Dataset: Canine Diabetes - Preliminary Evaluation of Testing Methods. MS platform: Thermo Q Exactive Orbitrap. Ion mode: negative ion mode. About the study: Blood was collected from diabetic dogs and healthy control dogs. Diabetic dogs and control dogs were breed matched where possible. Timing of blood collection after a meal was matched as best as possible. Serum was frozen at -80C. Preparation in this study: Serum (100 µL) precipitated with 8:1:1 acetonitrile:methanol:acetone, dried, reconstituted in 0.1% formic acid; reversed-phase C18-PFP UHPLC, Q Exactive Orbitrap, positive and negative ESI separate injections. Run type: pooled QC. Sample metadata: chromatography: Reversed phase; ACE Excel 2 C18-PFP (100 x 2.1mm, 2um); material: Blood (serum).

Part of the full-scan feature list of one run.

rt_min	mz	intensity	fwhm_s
0.65	422.0505	9.9e4	3
0.65	526.0782	7.7e4	3
0.65	420.9745	6.9e4	2
0.65	594.0667	6.4e4	2
0.65	682.5885	6.4e4	1
0.65	778.6290	6.4e4	2
0.65	680.0412	6.1e4	2
0.65	732.0565	6.0e4	1
0.65	873.1249	5.8e4	1
0.65	760.1101	5.5e4	1
0.65	399.0671	5.3e4	2
0.65	351.9870	5.3e4	2
0.65	836.0836	5.2e4	1
0.65	700.6081	5.2e4	2
0.65	347.0527	5.2e4	3
0.65	402.9856	5.1e4	2
0.65	646.0810	5.0e4	2
0.65	812.6237	4.9e4	1
0.65	519.0679	4.6e4	1
0.65	690.5758	4.5e4	1
0.65	645.0042	4.3e4	1
0.65	783.0620	4.1e4	1
0.65	666.6141	4.0e4	2
0.65	669.1636	4.0e4	2
0.65	742.5900	4.0e4	1
0.65	898.1278	4.0e4	1
0.65	610.0386	3.7e4	2
0.65	818.0969	3.6e4	1
0.65	623.0912	3.4e4	2
0.65	414.0387	3.4e4	2
0.66	512.1203	2.2e5	2
0.66	613.0552	2.0e5	2
0.66	700.1087	1.6e5	2
0.66	632.1205	1.6e5	2
0.66	633.1223	1.6e5	2
0.66	355.0796	1.6e5	2
0.66	439.0247	1.6e5	3
0.66	565.1350	1.6e5	2
0.66	475.0697	1.5e5	3
0.66	664.0670	1.4e5	2
0.66	525.0026	1.4e5	2
0.66	701.1109	1.4e5	2
0.66	543.0563	1.3e5	2
0.66	307.0709	1.2e5	2
0.66	717.0814	1.2e5	2
0.66	716.0801	1.2e5	2
0.66	753.1237	1.2e5	2
0.66	459.1017	1.2e5	2
0.66	319.0395	1.1e5	2
0.66	595.0704	1.1e5	3
0.66	684.1354	1.1e5	2
0.66	579.0986	1.0e5	2
0.66	752.1227	1.0e5	2
0.66	647.0865	9.9e4	2
0.66	805.1386	8.3e4	2
0.66	631.1146	8.0e4	2
0.66	128.9596	7.8e4	3
0.66	674.1015	7.5e4	1
0.66	371.0554	7.4e4	2
0.66	617.1486	6.9e4	2
0.66	489.0237	6.5e4	3
0.66	767.0877	6.0e4	1
0.66	737.1505	5.9e4	2
0.66	734.6016	5.9e4	1
0.66	785.0706	5.7e4	1
0.66	524.0012	5.6e4	2
0.66	500.9938	5.5e4	4
0.66	856.1499	5.5e4	1
0.66	563.1257	5.4e4	2
0.66	576.0152	5.3e4	2
0.66	803.1288	5.1e4	1
0.66	751.1150	5.1e4	2
0.66	872.1220	5.1e4	2
0.66	819.1019	4.8e4	2
0.66	784.0704	4.7e4	1
0.66	715.0742	4.6e4	2
0.66	525.0673	4.2e4	2
0.66	692.1210	3.8e4	1
0.66	725.6118	3.6e4	1
0.66	510.9572	3.5e4	4
0.66	796.6495	3.3e4	1
0.66	668.1610	3.2e4	1
0.66	527.0840	1.7e5	2
0.66	371.0365	1.6e5	3
0.66	564.1336	1.2e5	2
0.66	685.1366	1.2e5	2
0.66	421.0347	9.4e4	3
0.66	821.1084	8.3e4	2
0.66	511.1170	8.0e4	2
0.66	804.1367	8.0e4	2
0.66	733.0554	6.9e4	2
0.66	663.0593	6.8e4	2
0.66	708.0934	5.1e4	2
0.66	871.1140	4.7e4	1
0.66	718.6288	4.7e4	1
0.66	683.1300	4.7e4	2
0.66	640.1069	3.8e4	1
0.66	471.0351	3.8e4	3
0.66	615.1415	3.6e4	1
0.66	286.0028	1.8e5	4
0.66	370.0374	8.5e4	3
0.66	354.0631	8.4e4	3
0.66	820.1076	8.3e4	2
0.66	578.0930	6.8e4	2
0.66	736.1497	6.7e4	2
0.66	363.0259	6.1e4	3
0.66	616.1455	6.1e4	2
0.66	437.0103	5.9e4	3
0.66	510.1055	5.5e4	2
0.66	367.0068	5.3e4	3
0.66	577.0854	3.5e4	2
0.66	698.0958	3.4e4	2
0.66	302.0649	3.2e4	2
0.67	423.0518	1.7e5	3
0.67	355.0630	1.3e5	4
0.67	353.0477	1.1e5	4
0.67	294.0254	7.7e4	4
0.67	478.0099	4.4e4	3
0.67	174.0390	3.3e4	3
0.67	398.0660	2.9e4	1
0.67	249.0354	1.5e5	4
0.67	406.0755	8.0e4	3
0.67	405.0605	7.6e4	3
0.67	485.0199	7.6e4	2
0.67	473.0510	6.7e4	3
0.67	352.0479	6.4e4	3
0.67	458.0915	6.3e4	2
0.67	227.0540	6.2e4	3
0.67	152.0176	5.7e4	4
0.67	419.0208	5.3e4	3
0.67	279.0670	4.4e4	3
0.67	404.0612	4.1e4	3
0.67	414.1303	4.0e4	1
0.67	344.0228	3.6e4	3
0.67	190.0091	3.3e4	1
0.67	301.0349	2.2e5	4
0.67	191.0102	1.7e5	4
0.67	302.0503	1.7e5	3
0.67	339.0168	1.6e5	4
0.67	243.0248	1.1e5	4
0.67	407.0774	1.1e5	3
0.67	300.0343	9.6e4	4
0.67	479.0101	9.2e4	2
0.67	310.1032	8.7e4	1
0.67	362.1173	7.2e4	1
0.67	383.1108	6.4e4	1
0.67	140.0177	6.1e4	5
0.67	401.0656	4.8e4	1
0.67	375.1315	3.6e4	1
0.67	340.0922	3.2e4	1
0.67	210.9925	3.0e4	2
0.67	417.0382	2.9e4	1
0.68	324.1188	1.0e5	1
0.68	382.0057	1.0e5	4
0.68	212.0840	8.1e4	2
0.68	345.0246	8.0e4	4
0.68	196.0075	7.5e4	5
0.68	376.1323	7.5e4	1
0.68	328.0644	7.0e4	2
0.68	188.9946	5.7e4	1
0.68	503.0119	4.1e4	2
0.68	329.0798	3.4e4	1
0.68	155.0286	2.0e5	1
0.68	242.0129	1.3e5	4
0.68	272.1053	1.2e5	2
0.68	114.0020	1.2e5	1
0.68	224.0391	1.2e5	2
0.68	241.0099	1.0e5	2
0.68	258.0892	9.6e4	2
0.68	276.0519	9.5e4	2
0.68	331.0964	9.3e4	1
0.68	178.0343	8.8e4	2
0.68	125.0067	8.4e4	5
0.68	197.0078	7.5e4	4
0.68	349.0514	7.1e4	2
0.68	308.9892	6.8e4	2
0.68	256.9820	6.0e4	1
0.68	236.0043	5.2e4	2
0.68	312.0897	5.2e4	1
0.68	410.9993	4.6e4	4
0.68	119.0146	4.1e4	2
0.68	222.0498	4.0e4	2
0.68	365.0247	3.9e4	2
0.68	328.9819	3.4e4	2
0.68	207.0049	3.4e4	2
0.68	274.0631	3.4e4	1
0.68	381.1594	3.4e4	1
0.68	170.0280	3.3e4	2
0.68	85.9817	3.1e4	2
0.68	326.0769	2.9e4	1
0.68	297.0379	1.3e5	2
0.68	260.0761	9.9e4	1
0.68	127.0149	9.2e4	37
0.68	160.0702	7.7e4	2
0.68	329.1449	7.4e4	1
0.68	375.9978	7.3e4	4
0.68	276.9677	5.0e4	2
0.68	99.0085	4.5e4	3
0.68	288.0788	4.0e4	2
0.68	218.9943	3.8e4	2
